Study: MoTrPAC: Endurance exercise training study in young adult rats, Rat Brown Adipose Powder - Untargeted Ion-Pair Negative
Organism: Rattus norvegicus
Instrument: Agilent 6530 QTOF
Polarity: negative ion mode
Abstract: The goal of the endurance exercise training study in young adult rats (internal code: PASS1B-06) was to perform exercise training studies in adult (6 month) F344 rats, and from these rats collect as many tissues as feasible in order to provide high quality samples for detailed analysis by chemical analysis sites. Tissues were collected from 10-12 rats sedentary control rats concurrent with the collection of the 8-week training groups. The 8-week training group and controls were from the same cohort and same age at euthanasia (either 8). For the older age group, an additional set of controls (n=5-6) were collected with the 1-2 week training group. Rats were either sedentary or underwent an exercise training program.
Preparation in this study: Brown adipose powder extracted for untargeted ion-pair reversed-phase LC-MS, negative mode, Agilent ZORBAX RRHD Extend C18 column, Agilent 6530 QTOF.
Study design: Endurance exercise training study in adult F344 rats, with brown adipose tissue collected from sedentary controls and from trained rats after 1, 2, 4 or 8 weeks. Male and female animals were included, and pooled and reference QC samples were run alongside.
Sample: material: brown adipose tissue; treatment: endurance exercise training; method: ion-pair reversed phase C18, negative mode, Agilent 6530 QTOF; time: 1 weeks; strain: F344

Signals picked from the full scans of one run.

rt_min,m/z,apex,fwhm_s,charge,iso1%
6.74,592.938,3.4e3,12,-,-
6.74,1157.034,3.3e3,5,-,-
6.74,1132.958,2.7e3,5,-,-
6.74,640.914,2.6e3,4,-,-
6.74,1106.977,2.4e3,6,-,-
6.74,603.048,2.4e3,5,-,-
6.74,534.186,2.3e3,6,-,-
6.76,1075.037,1.2e4,5,1,28
6.76,918.992,1.1e4,6,1,21
6.76,914.981,9.2e3,5,-,-
6.76,1108.977,8.6e3,5,1,32
6.76,1112.986,7.8e3,6,1,29
6.76,250.973,6.3e3,6,-,-
6.76,1016.970,5.6e3,7,1,27
6.76,468.900,5.3e3,7,1,46
6.76,380.976,4.8e3,7,-,-
6.76,1130.959,4.7e3,5,-,-
6.76,936.963,4.6e3,5,1,28
6.76,1022.982,4.3e3,7,1,36
6.76,1188.981,3.9e3,5,-,-
6.76,467.901,3.9e3,5,-,-
6.76,1083.986,3.8e3,4,-,-
6.76,1001.002,3.5e3,5,-,-
6.76,1034.941,3.2e3,5,1,33
6.76,458.962,2.9e3,8,-,-
6.76,642.915,2.7e3,4,-,-
6.76,472.903,2.6e3,6,-,-
6.76,840.945,2.5e3,5,-,-
6.76,668.931,2.3e3,6,-,-
6.76,1051.947,2.3e3,27,-,-
6.76,570.282,2.2e3,7,-,-
6.76,881.041,2.2e3,4,-,-
6.77,925.007,8.1e3,8,1,24
6.77,178.885,3.9e3,9,-,-
6.77,940.972,3.9e3,8,1,39
6.77,844.955,3.3e3,8,-,-
6.79,502.988,7.4e3,7,-,-
6.79,752.993,4.0e3,10,-,-
6.79,504.985,2.7e3,8,-,-
6.79,768.958,2.3e3,9,-,-
6.81,435.021,8.9e3,6,1,17
6.81,506.997,5.6e3,6,-,-
6.81,679.009,3.3e3,7,-,-
6.81,482.102,2.7e3,8,-,-
6.82,491.031,1.1e4,6,1,16
6.82,485.016,9.3e3,8,-,-
6.82,369.051,8.6e3,5,-,-
6.82,373.024,8.4e3,10,-,-
6.82,445.049,6.4e3,7,1,30
6.82,313.004,4.6e3,7,-,-
6.82,611.043,4.0e3,7,-,-
6.82,319.018,3.2e3,8,-,-
6.82,410.982,3.1e3,8,-,-
6.82,513.016,2.9e3,9,-,-
6.82,323.028,2.8e3,6,-,-
6.82,1024.039,2.3e3,5,-,-
6.84,355.099,9.8e3,4,-,-
6.84,457.002,8.4e3,6,-,-
6.84,543.077,8.4e3,5,-,-
6.84,439.030,7.6e3,6,-,-
6.84,493.084,7.1e3,4,-,-
6.84,379.039,6.9e3,8,-,-
6.84,431.084,6.8e3,4,1,19
6.84,389.035,6.7e3,5,-,-
6.84,475.110,6.4e3,4,-,-
6.84,565.059,4.5e3,4,-,-
6.84,561.050,4.3e3,5,-,-
6.84,352.956,4.2e3,8,-,-
6.84,385.050,4.0e3,7,-,-
6.84,311.072,3.8e3,5,-,-
6.84,416.994,3.7e3,7,-,-
6.84,583.032,2.9e3,5,-,-
6.84,434.348,2.6e3,4,-,-
6.84,495.079,2.6e3,5,-,-
6.84,222.999,2.6e3,7,-,-
6.86,261.029,9.2e3,8,-,-
6.86,387.059,7.0e3,6,-,-
6.86,185.043,6.3e3,7,-,-
6.86,395.005,6.2e3,9,-,-
6.86,218.982,5.8e3,9,-,-
6.86,499.052,4.3e3,5,-,-
6.86,426.077,3.2e3,7,-,-
6.86,513.085,3.1e3,4,-,-
6.86,318.077,3.0e3,8,-,-
6.86,401.020,3.0e3,8,-,-
6.86,393.075,2.7e3,4,-,-
6.86,315.070,2.5e3,4,-,-
6.86,273.038,2.5e3,10,-,-
6.87,189.041,8.8e3,6,-,-
6.87,178.845,7.1e3,5,-,-
6.87,300.985,3.6e3,8,-,-
6.87,272.089,3.3e3,6,-,-
6.87,477.009,3.2e3,7,-,-
6.87,672.086,2.6e3,5,-,-
6.87,426.080,2.5e3,9,-,-
6.87,454.086,2.4e3,5,-,-
6.87,566.106,2.3e3,4,-,-
6.89,500.072,1.2e4,6,1,17
6.89,132.924,1.0e4,7,-,-
6.89,180.843,6.3e3,6,-,-
6.89,404.046,5.9e3,6,-,-
6.89,346.058,4.8e3,6,-,-
6.89,595.044,4.0e3,9,1,27
6.89,100.934,3.9e3,20,-,-
6.89,425.034,3.9e3,8,-,-
6.89,448.071,3.2e3,4,-,-
6.89,635.143,2.7e3,4,-,-
6.89,382.989,2.5e3,8,-,-
6.89,607.134,2.3e3,5,-,-
6.91,360.015,4.9e3,6,-,-
6.91,426.033,4.5e3,9,-,-
6.91,301.967,4.5e3,10,-,-
6.91,115.921,4.4e3,8,-,-
6.91,356.995,4.3e3,18,-,-
6.91,730.113,4.2e3,5,-,-
6.91,473.102,4.1e3,5,1,38
6.91,406.005,3.9e3,6,-,-
6.91,198.918,3.9e3,14,-,-
6.91,350.041,3.3e3,5,-,-
6.91,410.062,3.3e3,8,-,-
6.91,382.052,3.2e3,8,-,-
6.91,522.055,3.1e3,6,-,-
6.91,486.044,2.3e3,6,-,-
6.91,338.033,2.2e3,4,-,-
6.92,191.020,4.3e3,6,-,-
6.92,255.984,3.3e3,17,-,-
6.92,521.002,2.5e3,8,-,-
6.92,265.944,2.3e3,8,-,-
6.94,301.970,4.4e3,10,-,-
6.94,432.980,4.4e3,20,-,-
6.94,250.997,2.9e3,5,-,-
6.94,542.981,2.6e3,13,-,-
6.94,176.936,2.2e3,9,-,-
6.96,455.145,3.1e3,4,-,-
6.96,324.087,3.1e3,10,-,-
6.96,424.032,3.1e3,12,-,-
6.97,366.026,9.4e3,6,1,19
6.97,460.134,6.5e3,6,-,-
6.97,482.115,5.7e3,6,1,21
6.97,422.096,4.8e3,5,-,-
6.97,386.091,4.7e3,5,-,-
6.97,388.044,4.0e3,4,-,-
6.97,408.078,3.7e3,6,-,-
6.97,392.105,3.4e3,6,-,-
6.97,468.091,3.0e3,5,-,-
6.97,308.929,2.9e3,12,-,-
6.97,390.932,2.9e3,16,-,-
6.97,444.076,2.6e3,6,-,-
6.97,402.964,2.6e3,11,-,-
6.97,424.937,2.5e3,6,-,-
6.99,110.986,6.2e3,8,-,-
6.99,304.982,3.8e3,9,-,-
7.01,290.959,7.4e3,8,-,-
7.01,296.973,3.6e3,11,-,-
7.01,446.097,3.3e3,7,-,-
7.02,372.960,5.4e3,10,-,-
7.02,454.961,3.3e3,14,-,-
7.02,236.948,2.4e3,15,-,-
7.04,229.012,4.2e3,11,-,-
7.04,310.202,2.3e3,16,-,-
7.07,99.926,3.8e3,11,-,-
7.07,311.014,3.2e3,9,-,-
7.07,223.020,2.7e3,8,-,-
7.09,61.989,1.2e4,19,-,-
7.09,358.946,6.0e3,14,-,-
7.09,282.958,5.1e3,7,-,-
7.09,374.992,5.1e3,16,-,-
7.09,514.982,3.4e3,21,-,-
7.09,522.964,3.3e3,9,-,-
7.09,117.929,2.3e3,9,-,-
7.09,469.030,2.3e3,7,-,-
7.11,422.999,1.2e4,7,1,13
7.11,381.010,1.2e4,11,-,-
7.11,276.941,7.6e3,12,-,-
7.11,505.001,7.5e3,8,1,19
7.11,387.026,6.6e3,9,-,-
7.11,498.984,6.3e3,12,-,-
7.11,480.985,6.0e3,10,1,26
7.11,474.966,4.0e3,10,-,-
7.11,243.028,3.9e3,6,-,-
7.11,392.964,3.9e3,12,-,-
7.11,176.988,3.7e3,8,-,-
7.11,598.956,3.6e3,8,-,-
7.11,434.951,3.4e3,5,1,47
7.11,318.973,3.3e3,7,-,-
7.11,301.975,3.1e3,10,-,-
7.11,580.988,3.0e3,9,-,-
7.11,456.995,2.9e3,13,-,-
7.11,347.013,2.8e3,9,-,-
7.11,540.969,2.8e3,12,-,-
7.11,587.004,2.7e3,6,-,-
7.11,258.991,2.7e3,9,-,-
7.11,334.978,2.6e3,15,-,-
7.11,200.955,2.3e3,17,-,-
7.11,134.895,2.3e3,11,-,-
7.12,340.998,8.7e3,11,-,-
7.12,398.982,7.5e3,14,1,19
7.12,305.023,7.3e3,11,-,-
7.12,463.011,7.0e3,15,1,22
7.12,316.980,5.1e3,16,-,-
